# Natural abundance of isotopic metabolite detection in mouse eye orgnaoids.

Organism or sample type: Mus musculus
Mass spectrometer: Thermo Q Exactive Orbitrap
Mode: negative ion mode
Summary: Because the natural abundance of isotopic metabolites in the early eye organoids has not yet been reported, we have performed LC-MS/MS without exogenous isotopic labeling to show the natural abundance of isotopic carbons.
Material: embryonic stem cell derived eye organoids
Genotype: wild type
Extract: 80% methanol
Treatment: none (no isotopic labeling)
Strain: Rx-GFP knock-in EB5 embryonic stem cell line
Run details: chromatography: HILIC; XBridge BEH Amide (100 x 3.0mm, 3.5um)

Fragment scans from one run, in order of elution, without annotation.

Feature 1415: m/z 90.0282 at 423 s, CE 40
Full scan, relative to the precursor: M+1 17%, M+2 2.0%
Product m/z	I(rel) %
90.028	100
81.366	2
62.978	2

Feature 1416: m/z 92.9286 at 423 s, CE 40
Product m/z	I(rel) %
92.929	100
51.016	2
82.004	2
62.952	2
67.988	2
64.060	2

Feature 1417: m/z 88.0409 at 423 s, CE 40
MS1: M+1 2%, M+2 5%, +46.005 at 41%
Product m/z	I(rel) %
88.041	100
71.014	5
51.047	2

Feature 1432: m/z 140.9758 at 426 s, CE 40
Product m/z	I(rel) %
70.946	100
59.014	21
87.973	9
130.894	5
84.069	4

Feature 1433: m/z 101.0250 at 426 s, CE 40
Product m/z	I(rel) %
73.030	100
101.025	79
59.014	62
89.873	28
52.915	23

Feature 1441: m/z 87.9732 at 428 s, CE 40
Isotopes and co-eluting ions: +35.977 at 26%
Product m/z	I(rel) %
50.769	100

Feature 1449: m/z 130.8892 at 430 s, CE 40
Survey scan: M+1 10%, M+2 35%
Product m/z	I(rel) %
130.889	100
85.066	7
59.014	2
87.046	2

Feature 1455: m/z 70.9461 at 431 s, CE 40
Product m/z	I(rel) %
70.946	100
60.603	27
62.035	23
52.100	23
60.304	23

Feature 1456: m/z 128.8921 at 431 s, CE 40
Product m/z	I(rel) %
128.892	100
94.986	2

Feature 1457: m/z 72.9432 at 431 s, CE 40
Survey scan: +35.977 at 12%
Product m/z	I(rel) %
73.030	100
72.943	19
71.665	8

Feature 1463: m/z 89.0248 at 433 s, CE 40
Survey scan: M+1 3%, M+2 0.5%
Product m/z	I(rel) %
89.025	100
71.014	2
52.102	1
55.863	1
78.243	1
71.463	1
67.607	1
59.952	1
83.543	1
65.482	1
53.394	1
58.200	1

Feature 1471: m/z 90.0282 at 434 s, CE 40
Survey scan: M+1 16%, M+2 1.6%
Product m/z	I(rel) %
90.028	100
88.013	2
58.043	1

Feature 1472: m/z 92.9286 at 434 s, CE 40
Product m/z	I(rel) %
92.929	100
90.899	3
50.023	2

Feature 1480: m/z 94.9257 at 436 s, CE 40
Product m/z	I(rel) %
94.926	100
76.971	3
67.084	2

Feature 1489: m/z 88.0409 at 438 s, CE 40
Product m/z	I(rel) %
88.041	100
71.014	5
81.810	2
58.501	2

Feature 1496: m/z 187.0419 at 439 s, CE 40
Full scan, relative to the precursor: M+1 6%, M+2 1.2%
Product m/z	I(rel) %
187.042	100
115.021	60
71.014	3

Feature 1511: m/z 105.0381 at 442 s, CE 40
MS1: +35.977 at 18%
Product m/z	I(rel) %
76.040	100
61.020	48
105.038	39

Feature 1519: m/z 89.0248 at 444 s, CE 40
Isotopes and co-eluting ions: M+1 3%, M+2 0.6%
Product m/z	I(rel) %
89.025	100
75.770	4
63.402	3
53.345	3

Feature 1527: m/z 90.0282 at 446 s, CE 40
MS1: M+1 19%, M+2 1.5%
Product m/z	I(rel) %
90.028	100
72.017	3
59.151	2
66.272	2

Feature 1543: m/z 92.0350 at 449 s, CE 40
Product m/z	I(rel) %
92.035	100
70.924	2
77.454	2
55.599	2

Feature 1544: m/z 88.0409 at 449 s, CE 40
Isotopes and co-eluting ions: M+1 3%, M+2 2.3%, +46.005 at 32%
Product m/z	I(rel) %
88.041	100
71.014	3
64.203	2
63.694	1
60.757	1
58.455	1
56.383	1
52.821	1

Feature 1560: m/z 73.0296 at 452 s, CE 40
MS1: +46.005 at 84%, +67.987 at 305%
Product m/z	I(rel) %
57.993	100
52.062	57
59.166	53

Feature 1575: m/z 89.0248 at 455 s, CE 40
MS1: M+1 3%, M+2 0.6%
Product m/z	I(rel) %
89.025	100
71.014	4
87.010	4
62.948	4

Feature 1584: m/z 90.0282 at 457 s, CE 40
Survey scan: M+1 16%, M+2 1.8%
Product m/z	I(rel) %
90.028	100
69.712	3
67.609	2
52.763	2

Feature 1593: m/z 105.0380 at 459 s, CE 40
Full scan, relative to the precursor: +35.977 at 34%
Product m/z	I(rel) %
76.040	100
61.020	42
105.038	39

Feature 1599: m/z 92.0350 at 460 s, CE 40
Product m/z	I(rel) %
92.035	100
74.024	2
66.961	2
54.981	1

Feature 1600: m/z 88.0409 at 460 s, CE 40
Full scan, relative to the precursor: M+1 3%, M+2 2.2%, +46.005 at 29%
Product m/z	I(rel) %
88.041	100
71.014	2
70.798	2
50.442	2
78.062	2
57.662	1

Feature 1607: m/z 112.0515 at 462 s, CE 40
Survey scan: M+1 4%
Product m/z	I(rel) %
112.052	100
68.002	4

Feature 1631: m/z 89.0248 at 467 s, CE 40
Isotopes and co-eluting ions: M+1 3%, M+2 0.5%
Product m/z	I(rel) %
89.025	100
71.014	4
80.210	3
78.460	3
71.123	3
69.867	3
55.706	3
50.813	3
53.416	2
50.027	2

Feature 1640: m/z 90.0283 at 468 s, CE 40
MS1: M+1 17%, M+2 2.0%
Product m/z	I(rel) %
90.028	100
72.017	2
70.480	2
73.371	2
53.141	2

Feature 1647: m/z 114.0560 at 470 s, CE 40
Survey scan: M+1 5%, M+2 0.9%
Product m/z	I(rel) %
114.056	100
53.973	1

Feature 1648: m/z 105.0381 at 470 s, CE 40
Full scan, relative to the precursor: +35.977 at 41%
Product m/z	I(rel) %
76.040	100
61.020	44
105.038	34

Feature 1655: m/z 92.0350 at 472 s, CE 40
Product m/z	I(rel) %
92.035	100
87.402	2
89.848	2
58.784	2
52.738	1

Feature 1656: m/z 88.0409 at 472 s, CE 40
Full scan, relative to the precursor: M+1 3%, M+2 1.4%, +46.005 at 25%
Product m/z	I(rel) %
88.041	100
72.435	2
63.384	1
68.562	1
79.910	1

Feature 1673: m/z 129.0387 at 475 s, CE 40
Product m/z	I(rel) %
129.039	100
98.044	2

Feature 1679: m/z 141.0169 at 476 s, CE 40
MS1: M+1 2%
Product m/z	I(rel) %
59.014	100

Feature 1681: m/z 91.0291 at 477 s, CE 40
Product m/z	I(rel) %
91.029	100
74.393	3
69.059	3
60.253	3

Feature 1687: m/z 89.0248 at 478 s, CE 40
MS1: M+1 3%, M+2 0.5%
Product m/z	I(rel) %
89.025	100
71.014	4
82.530	3
78.486	3
58.676	2

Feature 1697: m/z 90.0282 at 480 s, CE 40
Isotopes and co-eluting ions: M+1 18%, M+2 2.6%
Product m/z	I(rel) %
90.028	100
88.013	3
86.503	2
74.891	2
54.291	2

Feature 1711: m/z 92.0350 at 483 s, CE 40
Product m/z	I(rel) %
92.035	100
74.024	3
67.725	2
70.736	2
56.134	1

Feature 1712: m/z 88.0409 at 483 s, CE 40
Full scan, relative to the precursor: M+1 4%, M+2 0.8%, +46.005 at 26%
Product m/z	I(rel) %
88.041	100
71.014	2
72.709	1

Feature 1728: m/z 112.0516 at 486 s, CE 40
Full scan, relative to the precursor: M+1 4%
Product m/z	I(rel) %
112.052	100
68.002	3

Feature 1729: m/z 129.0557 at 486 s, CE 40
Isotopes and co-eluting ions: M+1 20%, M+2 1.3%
Product m/z	I(rel) %
129.056	100
81.887	8

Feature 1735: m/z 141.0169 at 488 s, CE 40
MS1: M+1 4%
Product m/z	I(rel) %
59.014	100

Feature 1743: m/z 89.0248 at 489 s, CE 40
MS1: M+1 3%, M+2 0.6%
Product m/z	I(rel) %
89.025	100
76.974	3
77.920	3
57.889	3

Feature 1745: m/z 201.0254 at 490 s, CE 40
Product m/z	I(rel) %
59.014	100
157.036	10

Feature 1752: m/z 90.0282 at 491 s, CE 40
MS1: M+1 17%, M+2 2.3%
Product m/z	I(rel) %
90.028	100
72.018	2
88.060	2
50.098	2
66.459	2
80.753	2
53.709	2
53.663	1

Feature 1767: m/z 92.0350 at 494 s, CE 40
Product m/z	I(rel) %
92.035	100
74.024	3
68.932	2
56.064	1

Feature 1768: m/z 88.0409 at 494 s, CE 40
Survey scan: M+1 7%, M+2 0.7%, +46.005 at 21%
Product m/z	I(rel) %
88.041	100
70.896	2
78.854	2
66.114	2
50.198	1
57.077	1

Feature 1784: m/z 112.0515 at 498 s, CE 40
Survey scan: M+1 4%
Product m/z	I(rel) %
112.052	100
68.002	2

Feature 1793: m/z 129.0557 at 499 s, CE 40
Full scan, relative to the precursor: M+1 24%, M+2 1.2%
Product m/z	I(rel) %
129.056	100
66.043	7

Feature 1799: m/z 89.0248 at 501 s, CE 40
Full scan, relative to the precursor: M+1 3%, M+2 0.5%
Product m/z	I(rel) %
89.025	100
56.035	2
53.665	2
87.341	2
51.720	2
51.084	2

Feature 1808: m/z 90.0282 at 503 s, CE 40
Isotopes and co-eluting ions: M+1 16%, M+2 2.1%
Product m/z	I(rel) %
90.028	100
50.059	3
50.024	3
71.039	3

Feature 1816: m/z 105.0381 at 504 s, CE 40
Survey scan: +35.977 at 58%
Product m/z	I(rel) %
76.040	100
105.038	49
61.020	44
75.009	8
59.014	5

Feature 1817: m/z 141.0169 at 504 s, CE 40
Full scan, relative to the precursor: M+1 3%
Product m/z	I(rel) %
59.014	100

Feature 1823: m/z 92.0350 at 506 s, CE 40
Product m/z	I(rel) %
92.035	100
90.020	2
64.497	2
61.020	2

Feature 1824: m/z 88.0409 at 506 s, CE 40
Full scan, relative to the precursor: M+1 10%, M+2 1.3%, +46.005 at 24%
Product m/z	I(rel) %
88.041	100
71.014	2
72.511	2
81.058	2
80.121	2
62.462	1

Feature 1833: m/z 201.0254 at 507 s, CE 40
Product m/z	I(rel) %
59.014	100
157.036	9

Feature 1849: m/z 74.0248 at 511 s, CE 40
Product m/z	I(rel) %
74.025	100
72.817	1

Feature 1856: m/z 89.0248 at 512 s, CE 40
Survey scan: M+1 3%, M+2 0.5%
Product m/z	I(rel) %
89.025	100
59.063	3
71.014	3
71.073	3

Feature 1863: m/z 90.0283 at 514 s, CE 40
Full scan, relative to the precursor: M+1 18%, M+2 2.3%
Product m/z	I(rel) %
90.028	100
70.852	2
64.127	2
64.525	2
67.505	2
80.684	2
54.456	2
67.528	2
50.284	2
62.685	2
51.443	2

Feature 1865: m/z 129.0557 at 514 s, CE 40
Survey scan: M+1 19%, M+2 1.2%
Product m/z	I(rel) %
129.056	100
64.059	10

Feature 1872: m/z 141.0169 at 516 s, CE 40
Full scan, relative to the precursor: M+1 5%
Product m/z	I(rel) %
59.014	100

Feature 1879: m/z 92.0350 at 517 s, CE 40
Product m/z	I(rel) %
92.035	100
90.020	3
70.066	2
55.927	2

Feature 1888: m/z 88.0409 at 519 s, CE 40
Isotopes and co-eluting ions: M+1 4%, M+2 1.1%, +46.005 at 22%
Product m/z	I(rel) %
88.041	100
66.909	2
62.632	2
64.627	1
52.754	1
54.751	1

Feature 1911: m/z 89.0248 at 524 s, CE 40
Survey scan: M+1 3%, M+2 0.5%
Product m/z	I(rel) %
89.025	100
59.090	3
63.035	3
60.934	2

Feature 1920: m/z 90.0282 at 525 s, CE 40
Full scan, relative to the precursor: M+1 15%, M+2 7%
Product m/z	I(rel) %
90.028	100
72.017	3
58.523	2
69.111	2
58.308	2
69.698	2
71.350	2
54.865	2
51.810	2

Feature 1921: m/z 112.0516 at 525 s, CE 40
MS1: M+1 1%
Product m/z	I(rel) %
112.052	100
68.002	3

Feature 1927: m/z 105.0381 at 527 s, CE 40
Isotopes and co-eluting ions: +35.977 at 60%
Product m/z	I(rel) %
76.040	100
61.020	43
105.038	35

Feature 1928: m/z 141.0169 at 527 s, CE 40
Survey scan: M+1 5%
Product m/z	I(rel) %
59.014	100

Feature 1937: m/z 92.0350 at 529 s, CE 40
Product m/z	I(rel) %
92.035	100
74.024	4
90.299	2
72.407	2
64.253	2
53.011	2

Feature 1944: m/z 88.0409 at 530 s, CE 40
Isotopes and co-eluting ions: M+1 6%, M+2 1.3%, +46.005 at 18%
Product m/z	I(rel) %
88.041	100
78.598	2
73.989	1
72.186	1
68.114	1

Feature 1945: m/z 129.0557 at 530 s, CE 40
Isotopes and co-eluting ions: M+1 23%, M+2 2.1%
Product m/z	I(rel) %
129.056	100
98.044	11
96.082	8
92.890	8
60.888	7

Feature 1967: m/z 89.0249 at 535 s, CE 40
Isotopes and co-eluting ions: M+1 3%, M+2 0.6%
Product m/z	I(rel) %
89.025	100
71.014	3
68.322	2
61.817	2
67.144	2

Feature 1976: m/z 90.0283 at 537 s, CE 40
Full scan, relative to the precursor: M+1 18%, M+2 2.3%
Product m/z	I(rel) %
90.028	100
86.148	2
51.835	2
77.616	2

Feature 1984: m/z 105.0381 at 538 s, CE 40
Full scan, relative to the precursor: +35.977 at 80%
Product m/z	I(rel) %
76.040	100
61.020	45
105.038	34

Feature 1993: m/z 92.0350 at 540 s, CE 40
Product m/z	I(rel) %
92.035	100
74.024	2
88.287	2
74.272	2
67.521	2
88.281	2

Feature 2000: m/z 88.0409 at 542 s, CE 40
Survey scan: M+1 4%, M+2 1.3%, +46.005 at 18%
Product m/z	I(rel) %
88.041	100
71.014	2
86.385	2
65.765	2
83.749	2
69.111	2
51.728	1
59.190	1

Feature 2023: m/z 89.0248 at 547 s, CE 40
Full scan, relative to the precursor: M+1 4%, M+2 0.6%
Product m/z	I(rel) %
89.025	100
71.014	3
54.382	2
61.216	2
52.431	2

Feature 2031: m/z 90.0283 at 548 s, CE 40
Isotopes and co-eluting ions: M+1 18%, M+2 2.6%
Product m/z	I(rel) %
90.028	100
72.017	3
54.213	2

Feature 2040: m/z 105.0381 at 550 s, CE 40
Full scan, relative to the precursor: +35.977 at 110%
Product m/z	I(rel) %
76.040	100
61.020	49
105.038	36
58.029	4

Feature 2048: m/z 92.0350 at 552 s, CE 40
Product m/z	I(rel) %
92.035	100
84.971	2
77.441	1

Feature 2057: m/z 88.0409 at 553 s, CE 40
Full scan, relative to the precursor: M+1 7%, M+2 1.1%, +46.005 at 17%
Product m/z	I(rel) %
88.041	100
71.014	2
71.845	2
55.351	2
79.376	2

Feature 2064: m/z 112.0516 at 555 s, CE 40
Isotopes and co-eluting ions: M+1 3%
Product m/z	I(rel) %
112.052	100
68.002	3
74.071	1

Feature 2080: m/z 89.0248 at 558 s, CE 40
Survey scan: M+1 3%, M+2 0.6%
Product m/z	I(rel) %
89.025	100
69.753	3
69.153	3
64.746	3
81.412	3

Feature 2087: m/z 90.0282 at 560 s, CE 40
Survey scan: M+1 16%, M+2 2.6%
Product m/z	I(rel) %
90.028	100
63.839	2
57.832	2
55.972	1

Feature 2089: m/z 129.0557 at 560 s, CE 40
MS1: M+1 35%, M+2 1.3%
Product m/z	I(rel) %
129.056	100
54.569	6
53.688	6

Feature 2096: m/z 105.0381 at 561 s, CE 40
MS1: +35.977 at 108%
Product m/z	I(rel) %
76.040	100
61.020	53
105.038	42
60.013	5
58.029	4

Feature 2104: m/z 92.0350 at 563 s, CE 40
Product m/z	I(rel) %
92.035	100
71.947	2
83.556	2
56.099	1

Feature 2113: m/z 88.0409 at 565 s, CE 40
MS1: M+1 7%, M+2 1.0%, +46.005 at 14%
Product m/z	I(rel) %
88.041	100
71.014	2
85.512	2
82.822	1
76.596	1
77.205	1
50.494	1
52.929	1

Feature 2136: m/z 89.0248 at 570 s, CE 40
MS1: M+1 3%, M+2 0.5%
Product m/z	I(rel) %
89.025	100
82.186	3
54.631	3
82.426	3
51.173	3
63.728	3
61.492	3
